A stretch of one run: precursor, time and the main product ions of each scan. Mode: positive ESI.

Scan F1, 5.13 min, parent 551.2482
107.0860:9,119.0856:8,131.0861:8,145.1024:19,156.0946:10,177.1046:13,204.1189:8,223.0970:10,229.1568:19,250.1729:9,251.1598:9,267.0793:9,313.6791:9,347.0030:11,351.2147:10,373.1936:10,390.2335:9,391.1387:9,406.1520:10,407.1229:9,412.2277:8,431.2092:17,458.8683:9,490.2925:11,491.2341:27,492.1469:9,504.1161:8,551.2500:100

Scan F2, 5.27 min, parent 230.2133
128.0796:8,195.1098:5,202.2142:27,211.1539:5,213.1984:5,230.2118:100

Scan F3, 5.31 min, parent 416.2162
103.0522:3,107.0878:2,119.0865:100,120.0902:8,129.0571:4,135.0805:14,136.0818:3,281.1439:4,355.1269:3,409.1517:3

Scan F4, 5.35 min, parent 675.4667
100.1132:20,102.0709:32,117.0955:46,118.0938:23,124.0666:23,125.1438:38,133.0852:19,145.0986:29,175.1334:33,246.1680:24,292.2268:23,293.2094:100,302.7775:23,311.2202:83,343.1315:52,344.1320:28,357.1537:77,359.1416:39,361.9847:21,365.1786:20,407.2308:20,585.3337:20,588.1870:45,609.0450:21,637.0760:23,658.4822:29,667.8808:25,670.4037:29

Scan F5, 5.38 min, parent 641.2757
85.0669:9,95.0888:6,114.1038:6,124.0854:15,157.0994:6,158.1079:8,172.1268:6,176.1181:7,181.0406:7,187.0415:7,195.1195:6,199.1476:22,257.1656:9,313.2761:8,343.1812:8,343.2076:6,344.2227:7,346.1979:7,460.9532:8,519.2526:7,521.2416:9,522.2488:9,579.2800:17,581.2477:13,582.2582:10,639.1635:6,639.3078:67,641.2825:100

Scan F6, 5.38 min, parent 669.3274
83.0501:3,89.0594:4,115.0556:4,131.0696:4,155.0985:4,161.1314:4,167.1034:3,219.2198:4,223.1311:4,233.1674:3,258.0795:5,261.1445:4,276.1313:4,314.3781:5,315.1913:3,321.1473:3,343.1177:6,345.2400:4,346.1779:3,357.0699:3,357.1465:100,358.1485:26,359.1465:11,363.2472:5,377.1432:3,488.2581:4,572.1412:3,653.2783:3

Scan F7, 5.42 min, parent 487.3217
109.1044:6,145.1019:8,155.1468:6,175.1514:8,177.1026:6,179.1129:7,189.1283:10,201.0455:5,215.1786:9,312.8431:8,341.0704:5,341.2139:5,351.2110:5,353.2319:10,357.1497:6,367.2285:6,385.1150:6,401.1248:5,403.1334:6,413.2504:13,426.1356:16,442.1631:10,444.1492:12,445.0862:7,450.3102:6,484.2523:7,485.3198:7,487.3237:100

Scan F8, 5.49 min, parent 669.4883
100.1097:4,133.0875:3,135.0236:4,207.0135:4,229.1054:4,245.8864:3,256.1695:3,281.1695:3,317.0676:3,319.2345:3,323.2634:3,325.1473:4,335.1653:3,339.2921:4,357.1472:100,358.1500:23,359.1494:4,407.1926:3,447.7097:3,462.0540:6,505.2811:4,527.3037:4,566.2385:3,599.5297:5,603.3215:4,667.3120:4,667.3456:4,669.4924:26

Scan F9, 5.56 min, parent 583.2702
105.0675:10,107.0845:7,119.0839:6,131.0832:7,133.0917:8,175.1528:7,201.1630:9,253.0583:7,257.9350:6,262.2024:6,266.9218:10,275.1046:8,287.2043:7,341.2133:9,343.1704:7,421.7431:7,452.1436:6,461.2510:13,463.2401:19,464.2312:6,521.2807:13,522.2732:11,523.2444:24,543.2265:7,580.2988:6,581.1897:11,581.3019:35,583.2776:100

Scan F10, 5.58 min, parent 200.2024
131.0542:5,158.1596:11,159.9414:6,200.2012:100

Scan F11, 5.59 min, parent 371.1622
89.0599:5,112.1096:7,121.0052:5,135.1178:9,147.1128:6,177.1269:6,199.0431:4,210.1436:3,251.1953:5,265.2202:5,268.2606:5,297.9862:4,327.2000:6,328.1930:9,329.2046:5,349.1721:3,369.2765:4,371.1648:100

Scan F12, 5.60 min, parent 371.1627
128.0636:8,131.0881:7,149.1357:9,188.2244:5,201.1287:4,205.2002:5,212.1988:6,235.1981:7,248.1022:6,265.2160:5,267.0723:5,268.2571:6,292.1581:6,312.0970:6,329.1894:6,345.2104:6,348.0492:10,351.2295:6,371.1627:100

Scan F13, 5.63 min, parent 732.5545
107.0869:32,117.0943:84,132.0773:38,175.1323:100,177.0928:34,216.1196:44,239.1839:41,251.1610:40,251.1800:41,272.0746:46,313.2689:41,354.1385:45,387.2331:32,405.1612:35,415.2488:38,421.2538:32,437.1763:32,470.2691:35,473.2125:45,491.2908:41,518.2422:38,623.3251:44,627.6467:37,674.3977:35,722.6819:38,723.8841:35,724.9292:44,729.3944:37

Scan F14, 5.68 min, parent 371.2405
89.0639:3,95.0848:3,107.0881:4,119.0878:3,121.0641:6,133.0812:3,173.0953:2,177.1099:2,185.0208:2,194.1041:3,257.2445:3,319.1292:3,327.1840:3,329.2052:3,345.2005:3,346.2182:3,347.2054:3,348.2187:3,350.0026:2,366.4199:2,369.1782:3,371.2414:100

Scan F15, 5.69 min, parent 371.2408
83.0489:2,95.0137:3,99.9845:3,107.0832:3,132.0406:4,147.0816:3,169.1612:3,216.0423:4,284.1514:4,303.1511:3,304.1617:2,325.0271:2,329.2112:4,333.7787:8,346.2013:5,352.2335:3,352.7525:3,369.1400:3,369.2377:4,371.2392:100

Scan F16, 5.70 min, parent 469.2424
88.0398:7,97.1041:9,129.0509:7,139.1118:7,163.1477:8,175.1115:7,175.1483:9,187.1491:11,204.9949:9,205.0354:10,211.1315:10,220.1992:7,227.1932:10,234.9979:8,240.1156:11,281.1769:9,326.2763:12,337.2261:9,349.1977:18,365.1347:7,375.1995:8,386.1813:8,409.2248:10,436.3512:10,439.1801:9,465.9192:8,467.2908:8,469.2415:100

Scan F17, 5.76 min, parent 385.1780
123.1165:6,132.0901:5,174.0828:9,177.1114:6,205.1946:6,249.1839:7,280.1352:11,369.3130:8,383.2663:9,385.1774:100

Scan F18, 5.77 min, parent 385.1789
129.0672:6,161.1367:6,246.1495:5,342.2126:11,343.2301:7,360.2369:17,360.9757:8,367.8213:9,383.1933:5,383.2578:13,385.1798:100

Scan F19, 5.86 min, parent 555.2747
85.0384:11,93.0735:7,135.1158:9,146.0929:8,149.1342:6,159.1178:10,166.0919:9,175.0974:6,177.1280:12,185.1308:6,190.1188:6,221.1440:8,269.1157:7,285.2161:7,353.2229:9,355.2708:6,377.2064:8,379.2615:9,385.1797:8,495.2682:20,497.2675:10,503.9290:10,512.1327:6,512.3369:6,513.2335:7,552.3591:6,553.2966:7,555.2747:100

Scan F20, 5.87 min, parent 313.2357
77.0076:7,113.9628:6,121.1123:11,141.1274:5,148.0898:8,182.1045:7,208.0744:9,212.1046:6,256.2634:7,278.2227:5,297.2421:17,311.1516:10,311.2673:5,313.2358:100

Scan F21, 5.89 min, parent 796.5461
89.0634:3,101.0989:2,104.0457:3,115.0427:3,133.0865:3,134.0884:3,161.0644:3,161.1231:2,222.1413:3,250.1815:3,282.2523:4,327.0687:2,391.1728:3,425.2540:3,454.2982:3,456.2856:3,471.3117:3,494.8261:3,506.7393:3,726.8178:3,735.4073:3,744.9031:4,786.1274:3,792.5329:3,793.3028:4,793.4022:5,794.4703:4,796.5471:100

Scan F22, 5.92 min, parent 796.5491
89.0636:9,133.0865:6,142.0782:6,248.2130:7,261.1407:7,282.2350:7,378.8005:7,438.7684:7,453.0756:9,454.2859:10,470.5137:8,473.3419:7,527.3729:7,545.7318:8,585.2672:7,597.2864:7,618.9702:9,647.3532:10,661.3175:7,671.3998:9,718.4642:6,756.7970:11,788.7828:7,793.5469:9,793.9704:17,794.3413:7,794.4448:7,796.5493:100

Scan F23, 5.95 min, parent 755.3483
103.0557:3,109.1008:3,117.0685:3,133.1027:4,145.0786:4,167.0854:3,253.1951:13,254.1997:7,287.1398:3,313.2174:4,320.1869:4,396.2219:4,455.2344:3,513.2809:3,515.2695:5,575.2901:7,589.7056:4,595.3392:3,633.3108:3,635.3060:11,638.3059:3,695.3324:28,696.3303:11,697.3359:3,751.5500:3,753.3602:11,753.4958:80,755.3502:100

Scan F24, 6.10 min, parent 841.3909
89.0616:10,119.0867:8,131.0724:5,187.1463:8,219.1753:6,243.1175:9,279.2165:10,280.2120:8,283.1783:11,309.1925:7,318.2060:5,339.2430:11,385.1719:8,399.2501:9,541.2753:7,541.3088:7,661.3051:7,719.3777:6,721.3293:11,721.3774:7,751.3672:6,781.3578:13,782.3757:7,799.0225:7,837.5096:6,838.4316:6,839.4362:31,841.3831:100

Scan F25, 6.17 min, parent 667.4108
87.0451:37,89.0611:100,117.0679:18,121.0665:31,124.0790:31,133.0878:49,166.0929:28,175.0962:20,177.1115:33,188.1056:41,190.1194:21,218.0189:18,232.1270:22,247.2076:49,248.2112:19,276.1557:19,291.2345:27,292.2332:18,355.2247:23,363.1821:20,375.2011:18,407.1977:30,495.2552:22,617.7001:18,660.0818:17,665.4211:53,665.7464:49,667.4083:70

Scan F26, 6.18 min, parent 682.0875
87.0466:15,89.0617:68,102.0690:28,121.0641:29,133.0856:58,146.0938:13,166.0891:21,177.1124:94,210.1176:46,221.1476:17,247.2051:21,265.1629:16,276.1600:13,292.2374:18,298.1653:17,309.1768:19,311.2057:21,333.2125:22,391.2505:13,451.2273:35,495.2549:17,539.2795:20,674.4241:21,674.7602:32,676.3956:14,680.0990:30,680.4369:34,682.0873:100

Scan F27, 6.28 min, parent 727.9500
80.0560:4,85.1017:7,87.0453:8,89.0611:30,121.0658:8,133.0867:39,177.1114:23,188.1041:6,199.1258:8,221.1374:7,227.2032:6,243.1484:6,247.2069:17,265.1630:9,291.2322:16,335.2592:5,407.2079:6,408.2069:5,451.2334:11,495.2549:6,684.3831:5,716.4461:13,716.9581:10,717.4515:5,724.9593:100,725.3661:4,725.4619:98,725.9627:48

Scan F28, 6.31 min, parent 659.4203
85.1030:8,89.0610:56,121.0660:16,133.0868:59,144.0778:11,155.1005:8,165.0900:8,166.0892:7,177.1127:33,199.1254:17,209.1200:7,221.1387:7,227.2009:50,228.2076:8,232.1312:7,247.2051:20,291.2337:15,407.2010:11,451.2334:12,647.9364:9,648.4311:12,650.4072:20,650.9020:10,651.4169:8,656.4453:33,656.9426:20,657.4453:9,659.4201:100

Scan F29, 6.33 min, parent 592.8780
85.1031:11,89.0603:30,121.0659:13,133.0856:41,165.0897:9,166.0925:11,177.1124:24,210.1180:13,221.1403:17,227.2014:12,243.1519:10,247.2070:12,254.1448:11,291.2326:20,292.2352:10,335.2588:9,521.2987:10,521.7958:9,581.8904:15,582.3919:10,584.3676:32,584.8759:19,589.3561:38,590.3566:22,590.3943:18,590.9056:9,591.3711:11,592.8786:100

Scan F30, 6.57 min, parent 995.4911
141.0945:7,175.1085:10,177.0936:7,183.1174:7,217.1414:6,352.2173:6,407.1737:7,425.2554:6,550.1913:7,633.4290:6,635.2668:6,635.3553:16,695.3764:8,743.3410:8,756.3831:7,815.4121:13,875.4363:7,935.4739:19,936.4789:7,937.4571:8,942.4406:7,968.4639:7,971.3862:7,982.1712:7,991.5425:10,992.3904:6,993.6025:7,995.4875:100

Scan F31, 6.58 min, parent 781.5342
79.0558:9,81.0682:11,131.0917:11,133.0855:25,157.1021:10,177.1229:11,205.1474:10,213.0512:10,220.1948:12,243.2997:13,271.2391:10,447.3264:14,476.2908:9,533.6895:12,572.7451:10,603.3690:12,605.3737:16,675.4396:12,685.7902:13,698.3757:10,721.3806:12,723.3625:11,748.9450:11,757.9398:10,772.7885:9,778.4855:11,778.5640:10,781.5323:100

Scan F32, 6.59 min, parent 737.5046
79.0491:8,89.0573:7,102.0700:7,135.0804:7,193.1202:7,287.1768:9,287.2010:7,287.2862:9,312.3622:7,321.1683:8,346.2342:10,355.2620:9,377.2621:9,437.2758:11,451.2320:9,496.8212:8,498.2835:10,540.1807:8,617.3940:7,651.1999:7,677.3561:10,679.3942:10,703.2835:8,734.3862:9,734.4719:10,735.4163:18,735.4526:25,737.5070:100

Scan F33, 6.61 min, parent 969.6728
129.0753:3,147.1191:3,185.1354:3,221.1326:3,284.1983:3,287.1469:3,330.7361:3,335.1775:3,439.3249:3,547.3004:5,559.9779:3,611.3665:3,622.3899:3,671.4452:4,793.4427:3,816.0054:3,854.4678:3,856.1010:3,888.5150:3,899.2167:3,908.5061:3,950.8495:4,957.5860:3,966.7045:5,967.4517:24,967.5317:6,967.6982:3,969.6697:100

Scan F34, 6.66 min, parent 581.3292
121.1067:5,137.0884:6,137.1335:4,150.1361:4,160.0429:4,166.0943:5,168.1087:4,249.1301:4,265.1474:4,336.3000:4,345.2835:4,389.9202:6,396.2612:4,401.2645:7,461.2907:17,462.2865:13,463.2996:4,467.2292:6,501.3307:5,519.3384:9,521.3115:10,522.3201:8,560.8103:4,567.9757:4,578.2818:5,579.3538:27,579.7016:5,581.3362:100

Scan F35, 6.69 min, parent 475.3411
81.0697:10,95.0860:4,105.0739:5,109.1037:4,117.0863:4,118.1042:5,121.0674:10,127.1482:4,135.1113:5,151.1507:5,161.0955:4,165.0892:24,187.0379:7,189.0901:5,190.0924:4,197.1875:5,251.2396:4,290.1811:4,307.1037:14,363.1767:5,391.2579:5,413.3557:4,419.2427:7,429.3424:4,447.3105:7,472.3632:4,473.3447:100,475.3459:20

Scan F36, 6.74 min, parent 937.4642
87.0493:8,173.1330:13,191.1297:7,225.1637:7,237.0791:7,263.0278:7,309.1914:9,318.2088:9,321.1349:7,383.2307:9,484.3354:9,486.3023:7,551.3292:10,577.3409:9,617.1295:10,618.4572:7,637.3876:22,697.3882:17,803.4761:8,818.2244:13,818.4300:10,824.4095:9,831.4615:9,877.4553:16,882.5814:8,889.9561:7,933.6115:10,937.4767:100

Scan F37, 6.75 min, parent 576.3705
83.0866:51,89.0576:46,144.0779:61,149.1308:44,155.0920:61,168.1100:75,189.1652:44,217.1064:71,221.1399:54,259.2393:71,308.1081:54,325.2722:72,331.1823:59,336.2462:62,356.8492:61,365.2075:52,387.2126:52,419.2590:59,457.3023:54,459.3183:72,499.3277:85,500.3361:100,516.7686:62,519.3533:51,521.3096:52,556.4429:46,557.3466:66,573.9935:46

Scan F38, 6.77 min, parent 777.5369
87.0431:8,95.0846:8,121.1019:8,133.0791:16,147.0685:9,153.0693:8,154.1353:10,157.1051:10,171.1404:10,187.1047:9,207.1734:12,229.1936:9,352.0983:10,419.1901:9,457.2208:9,541.3490:12,586.9888:9,599.4273:10,628.8975:9,640.3948:9,735.5012:9,736.4316:9,744.4091:10,773.5221:18,774.9421:11,775.4984:13,775.7996:10,777.5314:100

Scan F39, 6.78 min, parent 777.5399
81.0713:6,99.0816:6,121.0633:11,133.0693:6,133.0863:14,135.1001:6,157.1180:5,193.1595:7,202.9928:6,282.1745:6,317.1821:6,331.1243:8,331.1878:6,342.7191:7,514.9793:6,517.6317:6,553.6653:7,591.3579:6,598.3334:7,683.4224:5,699.4035:7,741.4193:6,751.4340:6,774.9299:13,774.9889:5,775.4271:9,775.4596:9,777.5287:100

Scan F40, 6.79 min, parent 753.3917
89.0612:19,147.1140:12,157.1223:27,163.1563:11,203.1806:15,311.2704:11,453.2967:22,510.3406:10,513.3199:42,543.2603:10,571.3630:20,572.3568:12,573.3416:38,631.3743:16,633.3610:46,634.3669:12,691.4077:25,692.4151:18,693.3806:54,694.3950:16,695.3654:12,748.4629:10,749.4232:16,749.4696:11,750.4340:15,750.5378:29,751.4213:98,751.5167:100

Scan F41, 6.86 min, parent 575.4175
81.0715:4,89.0614:6,99.0758:4,109.1026:4,115.0724:5,121.1021:15,133.0916:9,135.0454:4,147.1107:4,173.1345:5,188.0982:5,189.1622:4,193.1185:4,209.1147:4,259.2444:4,273.2486:4,289.2929:5,320.2818:5,331.2197:4,377.3511:5,379.2966:6,439.3162:5,458.2044:4,498.3447:4,499.3250:17,544.7781:4,573.3605:31,575.4102:100

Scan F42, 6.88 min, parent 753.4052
121.1033:4,144.0786:2,157.1024:4,192.1814:2,255.2406:3,301.8536:2,311.2743:3,393.2768:2,453.2924:3,511.3340:3,513.3210:10,573.3369:7,573.3973:2,589.3508:2,633.3670:9,634.3685:4,691.4183:2,693.2679:2,693.3818:16,694.3802:7,748.6091:2,749.4647:8,750.3981:2,750.4777:10,750.5372:5,751.4211:23,751.5212:4,753.4062:100

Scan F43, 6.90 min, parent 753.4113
133.0938:3,145.1055:4,149.1319:4,311.2191:2,371.2932:3,451.3192:3,453.3060:2,454.2972:3,513.3323:4,573.3376:7,575.3373:3,623.3955:2,633.3550:11,634.3736:3,691.3967:3,691.4431:3,692.4786:3,693.3812:17,694.3844:8,743.4517:2,744.4489:2,746.1205:2,749.4558:5,750.3914:4,750.4764:7,751.4203:21,751.5187:9,753.4001:100

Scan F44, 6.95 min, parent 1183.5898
89.0586:7,119.0819:10,133.1029:14,201.1701:7,211.1388:10,229.2051:14,253.1935:7,319.2444:8,329.1553:7,374.1863:7,396.7926:8,415.3421:8,764.4349:9,875.5602:8,884.4877:7,944.4982:9,1006.5092:7,1063.5706:19,1064.5573:8,1065.5537:8,1122.5229:9,1123.5568:14,1123.6023:13,1124.5588:16,1179.5995:8,1180.5881:17,1181.6042:35,1183.5862:100

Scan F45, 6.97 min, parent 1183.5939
146.1100:5,197.1288:6,216.1864:7,307.1812:6,605.8916:6,622.4111:6,682.4305:8,944.5214:12,945.4811:6,1002.4902:6,1003.5227:8,1004.5637:6,1005.5374:6,1061.5781:7,1062.5592:6,1063.5176:13,1064.5511:11,1089.6128:7,1121.5908:6,1123.5750:19,1124.5724:11,1125.5718:10,1141.2843:7,1141.5647:7,1179.5829:13,1180.5741:17,1181.6128:49,1183.5839:100

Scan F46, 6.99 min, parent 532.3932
88.0498:12,111.1246:23,117.0936:88,119.0512:12,146.1122:30,149.1273:11,157.1150:14,173.0166:12,175.1347:15,191.9861:16,204.1432:14,233.1670:18,233.2276:12,255.2316:12,259.2393:14,290.2505:16,350.2404:14,415.2713:15,452.3361:10,464.2680:10,491.2954:17,495.3668:11,513.2233:12,513.3407:13,513.3768:18,529.3287:100,530.3390:29,530.6049:12

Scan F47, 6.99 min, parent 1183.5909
128.0629:7,157.1065:7,195.1197:10,209.1292:9,264.1896:8,417.2948:7,603.7875:7,611.2910:11,763.4464:17,822.4649:9,824.4714:10,883.4631:10,943.5085:13,944.5112:7,964.4138:10,1001.5642:7,1023.5299:8,1042.5778:8,1063.5663:17,1064.5730:14,1121.5923:8,1122.5920:11,1123.5729:13,1125.5725:13,1146.1554:7,1149.0538:8,1181.6033:52,1183.5757:100

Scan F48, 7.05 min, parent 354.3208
75.0262:32,83.0887:13,95.0902:18,101.0417:19,121.0681:26,131.0881:11,141.9835:12,147.0819:20,165.0687:14,168.1182:18,169.1398:16,179.1796:12,230.1336:16,308.1571:13,313.2962:38,321.8485:9,331.2545:18,331.3043:100,332.3054:44,334.2490:12,352.0795:12

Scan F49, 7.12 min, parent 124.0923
107.0620:100

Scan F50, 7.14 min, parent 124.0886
83.0590:2,107.0607:11,124.0881:100

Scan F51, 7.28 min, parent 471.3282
147.1170:7,151.0105:5,151.1115:8,157.0749:8,175.1464:5,188.0083:7,201.1633:5,240.9779:10,303.0394:5,324.7956:5,347.1399:5,363.1759:5,395.2271:6,413.3233:11,468.3656:5,469.5389:6,471.3248:100

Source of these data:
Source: Homo sapiens
Acquired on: maXis impact HD
Method: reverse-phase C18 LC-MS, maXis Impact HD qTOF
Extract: 90% ethanol-water
Material: stool (fecal swab)
Study: American Gut Phase 1 - Metabolomics
Keywords: human, stool, fecal, metabolome
Repository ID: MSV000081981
